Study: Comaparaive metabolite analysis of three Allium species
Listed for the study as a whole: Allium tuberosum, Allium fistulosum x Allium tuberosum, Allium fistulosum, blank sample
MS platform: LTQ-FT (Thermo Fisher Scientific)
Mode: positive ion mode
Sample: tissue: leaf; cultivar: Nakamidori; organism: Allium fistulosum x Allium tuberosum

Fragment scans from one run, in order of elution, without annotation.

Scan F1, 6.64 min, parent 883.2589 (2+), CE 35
712.0925  999;
369.9694  401;
396.7418  269

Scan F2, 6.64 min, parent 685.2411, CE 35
430.2053  999;
429.0786  793;
341.1880  539;
342.0717  539;
267.1777  289;
488.7380  214;
355.9700  187;
325.0010  183;
603.5408  183;
523.1641  157;
669.0659  152;
443.9238  144;
667.1241  142;
518.2922  121;
667.7773  118;
355.0796  111;
540.8680  110;
338.7673  107;
310.0841  102;
369.0249  96;
210.0622  84;
281.2878  82

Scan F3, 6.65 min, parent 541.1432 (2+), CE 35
369.9776  999;
738.8940  769;
288.8691  259;
576.9650  185;
736.6633  162;
450.9725  52;
516.7238  51;
280.0404  44;
737.8251  38;
486.8596  34;
324.5402  33;
558.7579  32;
397.1531  29;
270.9073  23;
576.2337  22

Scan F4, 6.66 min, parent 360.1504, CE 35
324.8594  999;
342.8681  451;
342.2210  186;
288.9340  150;
324.0713  133;
306.9858  102;
162.8131  59;
276.7460  59;
127.1368  59;
198.1574  56;
180.0355  55;
306.3389  46;
258.8629  34;
145.0390  27;
288.2216  26

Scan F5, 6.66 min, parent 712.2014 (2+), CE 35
540.9404  999;
370.0117  280;
738.8919  259;
288.9544  80;
576.8365  51;
396.9625  39;
324.9216  25

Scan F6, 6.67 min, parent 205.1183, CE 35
187.0881  999

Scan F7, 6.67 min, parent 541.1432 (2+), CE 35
369.9403  999;
739.0140  750;
288.9305  278;
736.6328  196;
576.9349  195;
397.0381  51;
516.9286  50;
324.7918  48;
279.8787  45;
558.6519  45;
737.6512  41;
450.9870  36;
486.9155  29

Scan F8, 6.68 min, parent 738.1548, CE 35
575.8381  999;
516.1373  546;
557.7485  481;
276.1268  363;
515.5057  324;
395.8307  302;
455.6871  276;
413.9031  267;
723.1932  177;
394.7768  153;
716.1219  152;
229.1122  143;
306.2493  135;
293.9930  86;
365.9060  80;
723.8625  77;
500.9468  66;
498.0844  64;
539.5653  56;
633.6773  55;
567.0153  54;
304.9284  52

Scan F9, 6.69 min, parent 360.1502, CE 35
324.7829  999;
342.7833  527;
289.0534  128;
323.8907  108;
342.0096  104;
306.3065  65;
306.9348  60;
197.8943  50;
163.0957  49;
180.0293  38;
127.1063  38;
276.8340  36;
258.8996  33;
145.0618  22

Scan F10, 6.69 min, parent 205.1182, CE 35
187.1248  999

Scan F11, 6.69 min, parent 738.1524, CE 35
455.6799  999;
501.1235  889;
723.1038  808;
516.1436  801;
396.2693  621;
540.1353  484;
567.0623  391;
590.2764  348;
647.8376  302;
516.9149  275;
515.2246  259;
575.8820  248;
274.9978  170;
339.1973  111;
484.4846  101;
394.9579  81

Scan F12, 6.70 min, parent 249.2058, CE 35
172.9733  999;
115.0412  260;
117.0462  146;
231.0126  121;
174.9711  70;
101.1376  64;
185.0913  49;
205.0495  49;
86.1108  26;
203.0920  23

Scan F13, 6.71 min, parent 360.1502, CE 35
324.8325  999;
342.9417  480;
342.2275  183;
306.7971  98;
324.1517  85;
289.0186  73;
163.0104  60;
180.0540  60;
144.9711  45;
198.1798  39;
259.0760  35;
127.0642  31;
323.1382  25

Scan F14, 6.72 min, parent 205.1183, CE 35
187.1004  999

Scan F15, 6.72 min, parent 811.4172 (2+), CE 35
736.5720  999;
679.8217  309;
680.5689  284;
737.4821  219;
788.1398  185;
1164.5626  154;
722.6456  153;
666.0856  133;
1165.5713  105;
1065.4556  77;
789.0526  64;
793.1313  60;
1221.5624  57;
727.7518  51;
801.6970  46;
994.4900  45;
793.9525  43;
1166.5742  38;
728.6602  31;
1066.4443  29;
667.1345  25;
1222.5648  25

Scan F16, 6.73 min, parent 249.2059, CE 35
173.0717  999;
115.0725  266;
117.1106  137;
231.1000  103;
175.0280  72;
101.1017  59;
205.0437  36;
86.1137  26;
193.2066  22;
133.0371  20

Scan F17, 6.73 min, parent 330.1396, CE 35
198.1271  999;
294.9226  428;
133.1007  233;
312.3008  147;
276.8760  146;
320.7117  132;
311.6642  104;
286.0933  64;
115.0313  60;
286.8184  46;
217.0884  35;
294.1335  34;
302.2579  34;
209.0409  31;
217.9522  30;
289.3403  26;
187.2410  23;
298.1548  22;
174.1767  21;
241.8816  21;
162.9969  21

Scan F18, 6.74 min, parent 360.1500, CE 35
324.8458  999;
342.7804  716;
288.9755  140;
324.0424  105;
307.0301  98;
162.9174  74;
198.1528  65;
258.8985  56;
341.8526  54;
306.2693  53;
180.0825  52;
145.0946  49;
341.2277  31;
127.1633  22

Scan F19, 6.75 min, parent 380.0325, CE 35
311.9332  999

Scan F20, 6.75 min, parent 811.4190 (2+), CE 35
736.5975  999;
680.1219  480;
737.5661  156;
788.1832  147;
1164.5961  145;
722.6841  127;
666.0551  117;
1165.5566  106;
1065.4902  79;
793.5302  76;
801.7213  75;
681.0894  72;
1221.5457  69;
789.0721  48;
1222.6631  42;
1066.5533  41;
994.5640  35;
727.6360  31;
792.8557  30;
666.9887  27;
308.1500  25;
1166.6477  24

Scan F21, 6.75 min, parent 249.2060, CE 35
173.0590  999;
114.9455  392;
231.0305  157;
117.0690  135;
175.0753  78;
205.0815  48;
221.0969  22

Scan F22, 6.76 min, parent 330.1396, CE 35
198.1374  999;
294.8702  235;
312.0576  195;
286.1317  107;
259.0177  97;
294.2029  82;
133.1194  68;
276.9336  63;
258.3260  50;
96.9516  48;
152.1788  39;
217.1279  23;
321.2115  22

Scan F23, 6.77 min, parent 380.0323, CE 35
311.8966  999

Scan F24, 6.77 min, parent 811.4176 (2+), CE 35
736.5952  999;
680.0999  466;
737.4979  176;
1164.5234  159;
722.5854  139;
787.8956  127;
788.5574  104;
1165.5802  104;
793.1501  100;
681.0729  87;
665.7781  82;
1221.5764  78;
1065.5311  74;
666.5817  70;
1066.5591  54;
801.6985  52;
794.1014  46;
727.6998  39;
1166.6329  39;
1222.5381  37;
723.5403  32;
994.4594  31

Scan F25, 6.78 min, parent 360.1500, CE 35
324.8556  999;
342.9981  569;
342.2518  331;
179.9277  167;
127.0610  155;
271.2043  139;
198.2059  121;
341.2012  117;
324.0390  99;
258.9945  94;
162.9275  89;
314.7542  87;
299.9459  86;
350.4140  81;
270.0950  70;
289.1227  70;
307.0671  67;
145.1179  65;
302.1355  63;
306.3750  48;
316.0764  41;
345.3950  40

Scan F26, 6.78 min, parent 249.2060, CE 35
173.0886  999;
114.9734  334;
231.0488  159;
117.0869  104;
101.0062  73;
175.1600  52;
205.1541  50;
86.0998  45;
185.0008  23;
232.1273  22;
193.1957  22

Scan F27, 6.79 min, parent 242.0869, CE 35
224.0854  999;
224.9351  330;
189.0340  162;
207.0086  105;
198.0755  38;
178.0596  33;
210.0942  24

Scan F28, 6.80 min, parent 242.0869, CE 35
224.0183  999;
224.9688  421;
188.9689  153;
206.8454  137;
205.9237  77;
198.1240  67;
196.2507  57;
210.0522  49;
178.0222  43;
180.1285  43;
214.1469  35;
233.0028  30;
219.0727  30;
197.2446  25

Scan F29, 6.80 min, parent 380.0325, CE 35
311.8556  999

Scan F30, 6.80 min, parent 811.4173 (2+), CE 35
736.6091  999;
680.1201  469;
737.4757  187;
788.1308  151;
1164.5100  144;
722.7176  104;
1165.5311  101;
681.0911  85;
666.5478  85;
793.6262  66;
1221.6349  64;
665.8063  61;
1065.4824  60;
1066.5005  42;
728.1964  41;
789.0534  40;
801.9539  39;
1222.6066  38;
994.4228  36;
792.8591  30;
1166.5426  29;
308.2631  26
